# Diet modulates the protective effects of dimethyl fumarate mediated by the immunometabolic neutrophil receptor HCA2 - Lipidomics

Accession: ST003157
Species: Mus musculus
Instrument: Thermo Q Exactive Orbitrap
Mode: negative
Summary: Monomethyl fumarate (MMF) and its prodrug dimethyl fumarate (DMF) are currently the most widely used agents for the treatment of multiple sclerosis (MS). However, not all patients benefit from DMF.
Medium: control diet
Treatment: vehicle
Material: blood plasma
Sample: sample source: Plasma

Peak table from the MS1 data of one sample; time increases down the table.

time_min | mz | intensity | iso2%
6.23 | 737.3485 | 6.7e4 | -
6.23 | 715.3669 | 6.4e4 | -
6.23 | 856.5084 | 6.3e4 | -
6.23 | 820.5726 | 6.3e4 | -
6.23 | 783.3551 | 6.2e4 | -
6.25 | 805.3370 | 6.7e4 | -
6.25 | 896.5474 | 6.5e4 | -
6.25 | 646.8580 | 6.4e4 | -
6.25 | 672.4504 | 6.4e4 | -
6.25 | 851.3404 | 4.7e4 | -
6.25 | 705.5198 | 4.6e4 | -
6.25 | 1496.8881 | 4.3e4 | -
6.25 | 1009.2994 | 4.0e4 | -
6.25 | 819.5609 | 3.8e4 | -
6.25 | 977.1706 | 3.7e4 | 68
6.25 | 892.5737 | 3.7e4 | -
6.29 | 762.5096 | 1.1e5 | 17
6.29 | 1339.7055 | 5.0e4 | -
6.29 | 1004.1907 | 4.5e4 | -
6.29 | 1394.7828 | 3.8e4 | -
6.32 | 750.5366 | 1.3e5 | -
6.32 | 1135.7080 | 1.1e5 | 24
6.35 | 607.4229 | 5.3e5 | 11
6.35 | 817.5047 | 2.3e5 | 14
6.35 | 597.3941 | 1.3e5 | -
6.35 | 919.4607 | 4.7e4 | -
6.35 | 624.4122 | 3.9e4 | -
6.35 | 885.4928 | 3.9e4 | -
6.35 | 651.4494 | 3.9e4 | -
6.38 | 1534.8498 | 1.2e5 | 43
6.38 | 911.4627 | 9.6e4 | -
6.38 | 1155.6940 | 9.0e4 | 36
6.38 | 1117.7001 | 7.3e4 | -
6.38 | 769.5519 | 5.2e4 | -
6.38 | 796.5147 | 4.1e4 | -
6.38 | 714.8453 | 3.6e4 | -
6.41 | 1119.7161 | 7.3e5 | 30
6.41 | 1356.7655 | 3.4e5 | 26
6.41 | 619.4227 | 2.1e5 | 9
6.41 | 1424.7571 | 7.4e4 | -
6.41 | 818.5566 | 7.3e4 | -
6.41 | 1182.7121 | 6.3e4 | -
6.41 | 1234.7419 | 6.2e4 | -
6.41 | 609.3938 | 4.3e4 | -
6.41 | 1492.7415 | 4.3e4 | -
6.44 | 616.4626 | 2.6e5 | 10
6.44 | 1133.6954 | 1.9e5 | -
6.44 | 735.5312 | 1.2e5 | -
6.44 | 903.4653 | 8.1e4 | -
6.44 | 662.4652 | 7.5e4 | 23
6.44 | 925.5241 | 7.3e4 | -
6.44 | 782.4992 | 7.0e4 | -
6.47 | 675.5094 | 5.7e4 | -
6.47 | 1012.4561 | 5.6e4 | -
6.47 | 792.8618 | 5.0e4 | -
6.47 | 829.4910 | 4.6e4 | -
6.47 | 1269.7344 | 4.3e4 | -
6.47 | 1323.7116 | 4.2e4 | -
6.47 | 891.6829 | 4.1e4 | -
6.49 | 854.4996 | 3.6e5 | -
6.49 | 1388.7913 | 1.8e5 | 28
6.49 | 738.5092 | 1.5e5 | 20
6.49 | 876.4814 | 9.3e4 | -
6.49 | 724.8743 | 8.3e4 | -
6.49 | 944.4693 | 7.4e4 | -
6.49 | 710.4279 | 4.7e4 | -
6.49 | 1337.7211 | 4.0e4 | -
6.52 | 642.4399 | 8.8e4 | -
6.52 | 846.4029 | 3.9e4 | -
6.52 | 806.8776 | 3.6e4 | -
6.54 | 843.5594 | 6.5e4 | -
6.54 | 940.5349 | 5.3e4 | -
6.54 | 1008.5221 | 4.2e4 | -
6.54 | 546.3938 | 4.0e4 | -
6.57 | 857.5176 | 7.6e4 | 21
6.57 | 576.4413 | 3.7e4 | -
6.59 | 872.5468 | 3.0e5 | 21
6.59 | 636.4627 | 5.2e4 | -
6.62 | 855.5040 | 3.7e5 | -
6.62 | 638.4416 | 1.5e5 | 10
6.62 | 793.5043 | 1.4e5 | -
6.62 | 701.5252 | 1.3e5 | -
6.62 | 578.4200 | 1.2e5 | -
6.62 | 474.3627 | 8.7e4 | -
6.62 | 861.4925 | 3.6e4 | -
6.64 | 761.5465 | 4.3e5 | 12
6.64 | 829.5337 | 9.4e4 | -
6.64 | 905.5213 | 8.5e4 | -
6.64 | 1538.8009 | 7.1e4 | 50
6.64 | 897.5219 | 6.0e4 | -
6.64 | 965.5094 | 5.0e4 | -
6.64 | 867.5204 | 4.7e4 | -
6.64 | 830.6374 | 4.0e4 | -
6.64 | 1101.4840 | 3.6e4 | -
6.67 | 1470.8125 | 3.2e5 | 48
6.67 | 520.3779 | 7.3e4 | -
6.67 | 1033.4966 | 4.3e4 | -
6.67 | 686.4663 | 4.0e4 | -
6.70 | 1259.7486 | 5.4e4 | -
6.70 | 846.5303 | 4.4e4 | -
6.73 | 1305.7547 | 1.6e5 | 29
6.73 | 550.4247 | 8.7e4 | -
6.73 | 610.4458 | 6.8e4 | -
6.73 | 845.5814 | 6.7e4 | -
6.73 | 1373.7418 | 5.7e4 | -
6.73 | 548.4094 | 4.0e4 | -
6.73 | 1058.5370 | 4.0e4 | -
6.73 | 1441.7297 | 4.0e4 | -
6.76 | 922.5624 | 2.6e5 | 22
6.76 | 901.5464 | 1.0e5 | -
6.76 | 990.5493 | 4.9e4 | -
6.76 | 772.5149 | 4.4e4 | -
6.76 | 899.4912 | 4.1e4 | -
6.78 | 831.5033 | 4.7e5 | 12
6.78 | 852.4810 | 1.2e5 | -
6.78 | 1056.4435 | 4.5e4 | -
6.78 | 784.4931 | 4.0e4 | -
6.78 | 1124.4294 | 3.8e4 | -
6.78 | 1321.6953 | 3.8e4 | -
6.80 | 830.4991 | 5.4e5 | -
6.80 | 920.4684 | 9.4e4 | -
6.80 | 988.4568 | 8.3e4 | -
6.80 | 846.5870 | 6.6e4 | -
6.84 | 769.5036 | 1.8e5 | 10
6.84 | 796.5280 | 5.2e4 | -
6.84 | 1257.4732 | 4.5e4 | -
6.84 | 689.4257 | 4.2e4 | -
6.86 | 616.4622 | 2.9e5 | -
6.86 | 611.4091 | 1.9e5 | 27
6.86 | 665.4642 | 8.3e4 | -
6.86 | 815.6291 | 7.2e4 | -
6.86 | 1183.6926 | 7.0e4 | -
6.86 | 638.4269 | 6.6e4 | -
6.86 | 593.1225 | 4.0e4 | -
6.90 | 818.4986 | 2.5e5 | -
6.90 | 522.3929 | 1.4e5 | -
6.90 | 1532.8325 | 1.1e5 | -
6.90 | 868.5148 | 1.0e5 | -
6.90 | 884.5308 | 5.0e4 | -
6.90 | 886.4858 | 3.9e4 | -
6.93 | 659.5135 | 6.9e5 | 11
6.93 | 787.5231 | 2.7e5 | -
6.93 | 923.4950 | 2.0e5 | -
6.93 | 991.4841 | 1.7e5 | -
6.93 | 604.4614 | 1.6e5 | -
6.93 | 890.5169 | 1.6e5 | -
6.93 | 762.5071 | 1.5e5 | -
6.93 | 1059.4704 | 1.2e5 | -
6.93 | 958.5042 | 1.2e5 | -
6.93 | 1127.4591 | 1.1e5 | -
6.93 | 1026.4939 | 8.4e4 | -
6.93 | 1094.4792 | 8.3e4 | -
6.93 | 1196.4490 | 4.6e4 | -
6.93 | 1331.4191 | 4.4e4 | -
6.96 | 1516.8382 | 2.5e5 | 38
6.96 | 1164.4818 | 2.4e5 | -
6.96 | 1232.4663 | 1.6e5 | -
6.96 | 900.5259 | 6.6e4 | -
6.96 | 1162.4664 | 6.4e4 | -
6.96 | 557.4576 | 4.3e4 | -
7.00 | 892.5326 | 7.5e5 | 16
7.00 | 960.5195 | 5.4e5 | 19
7.00 | 1028.5069 | 4.0e5 | 18
7.00 | 1096.4935 | 3.2e5 | -
7.00 | 806.4977 | 2.4e5 | -
7.00 | 832.5396 | 1.8e5 | -
7.00 | 868.5710 | 6.9e4 | -
7.03 | 764.5223 | 6.6e5 | -
7.03 | 738.5077 | 5.5e5 | -
7.03 | 1189.7559 | 4.3e5 | -
7.03 | 1227.7462 | 3.9e5 | 52
7.03 | 1574.7408 | 3.6e5 | -
7.03 | 1034.5355 | 3.5e5 | -
7.03 | 1254.7662 | 3.3e5 | -
7.03 | 652.4555 | 2.2e5 | -
7.03 | 925.5064 | 2.0e5 | -
7.03 | 1170.5088 | 1.5e5 | -
7.03 | 1355.6758 | 1.5e5 | -
7.03 | 1237.7761 | 1.4e5 | -
7.03 | 1306.7659 | 1.3e5 | -
7.03 | 1061.4762 | 1.2e5 | -
7.03 | 1460.4292 | 5.3e4 | -
7.08 | 966.5476 | 6.7e5 | 14
7.08 | 749.5447 | 5.8e5 | -
7.08 | 1052.5071 | 3.8e5 | -
7.08 | 1120.4944 | 3.0e5 | 26
7.08 | 689.5236 | 2.5e5 | -
7.08 | 1131.7503 | 2.1e5 | -
7.08 | 1102.5228 | 2.1e5 | -
7.08 | 842.5552 | 1.9e5 | -
7.08 | 1485.9527 | 1.3e5 | -
7.08 | 839.5418 | 1.1e5 | -
7.08 | 993.4932 | 9.7e4 | -
7.08 | 1306.4847 | 7.7e4 | -
7.08 | 1365.9749 | 7.1e4 | -
7.08 | 778.5017 | 6.7e4 | -
7.08 | 1134.5104 | 6.0e4 | -
7.08 | 1661.0615 | 5.9e4 | -
7.08 | 976.4915 | 5.7e4 | -
7.08 | 1112.4675 | 4.7e4 | -
7.08 | 429.1504 | 3.9e4 | -
7.12 | 618.4768 | 7.4e5 | -
7.12 | 984.5197 | 6.7e5 | 28
7.12 | 1153.4738 | 2.6e5 | 18
7.12 | 1446.1014 | 2.0e5 | -
7.12 | 819.5650 | 1.9e5 | -
7.12 | 843.5029 | 1.9e5 | -
7.12 | 1514.0892 | 1.8e5 | -
7.12 | 1549.0922 | 1.8e5 | -
7.12 | 1354.7855 | 1.4e5 | -
7.12 | 1583.0762 | 1.3e5 | -
7.12 | 1617.0803 | 1.2e5 | -
7.12 | 871.4974 | 1.2e5 | -
7.12 | 817.5381 | 1.1e5 | -
7.12 | 1821.0443 | 1.1e5 | -
7.12 | 1324.4563 | 1.0e5 | -
7.12 | 759.5678 | 1.0e5 | -
7.12 | 762.5406 | 9.7e4 | -
7.12 | 974.4907 | 9.4e4 | -
7.12 | 1042.4770 | 8.5e4 | -
7.12 | 1448.1091 | 7.7e4 | -
7.12 | 1202.5010 | 5.7e4 | -
7.17 | 1017.4997 | 5.9e5 | 15
7.17 | 1085.4866 | 4.3e5 | 23
7.17 | 1188.4819 | 2.0e5 | -
7.17 | 748.5142 | 1.9e5 | -
7.17 | 1221.4607 | 1.6e5 | -
7.17 | 803.5088 | 1.3e5 | -
7.17 | 735.5213 | 1.3e5 | -
7.17 | 939.4839 | 1.2e5 | -
7.17 | 1685.0697 | 1.2e5 | -
7.17 | 1650.0606 | 1.2e5 | -
7.17 | 1753.0581 | 1.0e5 | 62
7.17 | 862.5602 | 1.0e5 | -
7.17 | 1007.4705 | 1.0e5 | -
7.17 | 963.5292 | 9.6e4 | -
7.17 | 1031.5146 | 9.6e4 | -
7.17 | 1290.4492 | 7.9e4 | -
7.17 | 966.5012 | 6.8e4 | -
7.17 | 1034.4880 | 6.7e4 | -
7.17 | 906.5042 | 6.5e4 | -
7.17 | 810.5288 | 4.7e4 | -
7.20 | 1474.8280 | 7.5e5 | 34
7.20 | 1472.8251 | 4.0e5 | -
7.20 | 794.4987 | 3.8e5 | 20
7.20 | 844.5126 | 2.8e5 | -
7.20 | 1235.6875 | 2.1e5 | -
7.20 | 1542.8136 | 1.9e5 | -
7.20 | 1256.4683 | 1.2e5 | -
7.20 | 1303.6751 | 9.3e4 | -
7.20 | 924.5766 | 8.9e4 | -
7.20 | 1357.4357 | 8.7e4 | -
7.20 | 1099.5021 | 8.3e4 | -
7.20 | 782.4966 | 7.2e4 | -
7.20 | 862.4878 | 6.4e4 | -
7.20 | 1235.4781 | 5.9e4 | -
7.20 | 678.4719 | 5.6e4 | -
7.20 | 1429.8246 | 5.2e4 | -
7.20 | 316.9473 | 4.5e4 | -
7.20 | 930.4720 | 4.4e4 | -
7.23 | 1151.7064 | 5.9e5 | 21
7.23 | 1219.6924 | 1.2e5 | -
7.23 | 1127.7066 | 8.5e4 | -
7.23 | 1081.7007 | 7.7e4 | -
7.23 | 645.5097 | 5.8e4 | -
7.23 | 656.8854 | 5.5e4 | -
7.23 | 1464.7897 | 5.1e4 | -
7.28 | 736.4932 | 1.9e5 | -
7.28 | 866.5165 | 1.9e5 | -
7.28 | 869.5197 | 1.7e5 | -
7.28 | 934.5047 | 1.5e5 | -
7.28 | 1396.7949 | 1.5e5 | -
7.28 | 819.5139 | 1.4e5 | -
7.28 | 1287.7438 | 8.8e4 | -
7.28 | 838.5158 | 4.1e4 | -
7.30 | 630.4778 | 1.3e5 | -
7.30 | 1070.4834 | 1.1e5 | -
7.30 | 1069.4978 | 7.7e4 | -
7.30 | 964.4553 | 5.8e4 | -
7.34 | 818.5559 | 4.4e5 | -
7.34 | 1214.4978 | 3.4e5 | 21
7.34 | 810.5070 | 3.0e5 | -
7.34 | 1282.4847 | 1.9e5 | 26
7.34 | 828.4804 | 1.7e5 | -
7.34 | 1000.5082 | 1.2e5 | 95
7.34 | 1350.4717 | 1.2e5 | -
7.34 | 1418.4602 | 1.2e5 | -
7.34 | 873.6716 | 1.1e5 | -
7.34 | 1204.4675 | 8.9e4 | 60
7.34 | 896.4685 | 8.8e4 | -
7.34 | 959.5363 | 8.3e4 | -
7.34 | 791.5339 | 7.7e4 | -
7.34 | 1095.5109 | 6.8e4 | -
7.34 | 1272.4559 | 6.5e4 | -
7.34 | 1779.0751 | 5.4e4 | -
7.34 | 1712.0840 | 5.4e4 | -
7.34 | 1486.4454 | 4.9e4 | -
7.34 | 1231.4836 | 3.6e4 | -
7.38 | 1078.5231 | 7.0e5 | 20
7.38 | 1146.5105 | 4.6e5 | 25
7.38 | 1858.0674 | 1.6e5 | -
7.38 | 1790.0792 | 1.5e5 | -
7.38 | 864.5320 | 1.4e5 | -
7.38 | 888.5775 | 1.3e5 | -
7.38 | 778.5132 | 1.3e5 | -
7.38 | 1926.0538 | 1.2e5 | -
7.38 | 932.5207 | 1.2e5 | -
7.38 | 1136.4797 | 7.8e4 | 103
7.38 | 1994.0385 | 7.7e4 | -
7.38 | 956.5658 | 7.2e4 | -
7.38 | 1092.5388 | 7.1e4 | -
7.38 | 1024.5518 | 6.7e4 | -
7.38 | 886.5432 | 6.7e4 | -
7.38 | 891.5515 | 6.6e4 | -
7.38 | 1765.0684 | 4.2e4 | -
7.43 | 592.4347 | 6.6e5 | 7
7.43 | 1218.7444 | 2.9e5 | -
7.43 | 1672.0762 | 2.3e5 | -
7.43 | 1604.0901 | 2.1e5 | -
7.43 | 1654.1062 | 1.9e5 | -
7.43 | 770.4984 | 1.7e5 | -
7.43 | 1722.0926 | 1.5e5 | -
7.43 | 1740.0680 | 1.5e5 | -
7.43 | 1808.0504 | 1.4e5 | -
7.43 | 1300.4560 | 1.3e5 | -
7.43 | 720.4445 | 1.2e5 | -
7.43 | 786.5309 | 1.1e5 | -
7.43 | 1068.4923 | 1.1e5 | -
7.43 | 1876.0404 | 1.0e5 | -
7.43 | 1160.5263 | 9.1e4 | -
7.43 | 1944.0262 | 8.8e4 | -
7.43 | 868.5716 | 8.5e4 | -
7.43 | 906.5482 | 8.3e4 | -
7.43 | 974.5340 | 7.9e4 | -
7.43 | 1027.5266 | 7.8e4 | -
7.43 | 824.4645 | 7.5e4 | -
7.43 | 856.4200 | 7.4e4 | -
7.43 | 1113.4827 | 6.8e4 | -
7.43 | 1368.4442 | 6.8e4 | -
7.43 | 828.5576 | 6.7e4 | -
7.43 | 788.4311 | 6.1e4 | -
7.43 | 1020.4799 | 5.7e4 | -
7.43 | 1163.4979 | 4.8e4 | -
7.43 | 816.5113 | 4.1e4 | -
7.48 | 1028.5071 | 7.4e5 | 15
7.48 | 842.5161 | 5.0e5 | -
7.48 | 820.5140 | 4.8e5 | -
7.48 | 1096.4943 | 4.7e5 | 17
7.48 | 910.5039 | 3.3e5 | -
7.48 | 771.5658 | 3.2e5 | -
7.48 | 1164.4818 | 3.0e5 | 22
7.48 | 978.4912 | 3.0e5 | -
7.48 | 1046.4788 | 2.1e5 | -
7.48 | 1232.4681 | 2.0e5 | -
7.48 | 845.5195 | 1.1e5 | -
7.48 | 711.5444 | 8.2e4 | -
7.48 | 871.5895 | 8.0e4 | -
7.48 | 1730.0543 | 7.5e4 | -
7.48 | 1894.0187 | 5.8e4 | -
7.48 | 758.5363 | 4.8e4 | -
7.48 | 1314.4703 | 4.6e4 | -
7.48 | 1711.0828 | 4.2e4 | -
7.52 | 1472.8259 | 6.1e5 | -
7.52 | 949.5068 | 6.1e5 | -
7.52 | 901.5443 | 4.2e5 | -
7.52 | 1114.4660 | 1.6e5 | -
7.52 | 1154.4682 | 1.1e5 | -
7.52 | 1540.8116 | 1.0e5 | -
7.52 | 855.5017 | 9.5e4 | -
7.52 | 1798.0376 | 6.7e4 | -
7.52 | 1758.0424 | 6.4e4 | -
7.52 | 1178.4995 | 5.2e4 | -
7.56 | 984.5194 | 2.1e5 | -
7.56 | 1372.7928 | 1.0e5 | -
7.59 | 1072.4946 | 6.6e5 | 28
7.59 | 765.5763 | 6.3e5 | -
7.59 | 788.5213 | 3.6e5 | -
7.59 | 632.4931 | 3.5e5 | -
7.59 | 1208.4672 | 2.5e5 | -
7.59 | 994.4777 | 1.3e5 | -
7.59 | 834.5669 | 1.0e5 | -
7.64 | 1271.7464 | 6.7e5 | 29
7.64 | 907.5345 | 6.1e5 | -
7.64 | 1624.0765 | 5.7e5 | 67
7.64 | 1692.0653 | 4.5e5 | 72
7.64 | 1140.4812 | 3.3e5 | -
7.64 | 1760.0524 | 3.1e5 | 75
7.64 | 1828.0387 | 2.5e5 | 55
7.64 | 705.5548 | 2.1e5 | -
7.64 | 904.5320 | 1.9e5 | -
7.64 | 844.5699 | 1.8e5 | -
7.64 | 1339.7342 | 1.8e5 | -
7.64 | 1896.0247 | 1.7e5 | -
7.64 | 792.5141 | 1.3e5 | -
7.64 | 1784.0518 | 1.3e5 | -
7.64 | 795.5197 | 1.2e5 | -
7.64 | 1593.0904 | 9.7e4 | -
7.64 | 1920.0303 | 9.7e4 | -
7.64 | 1667.0592 | 8.4e4 | -
7.64 | 1167.5306 | 6.2e4 | -
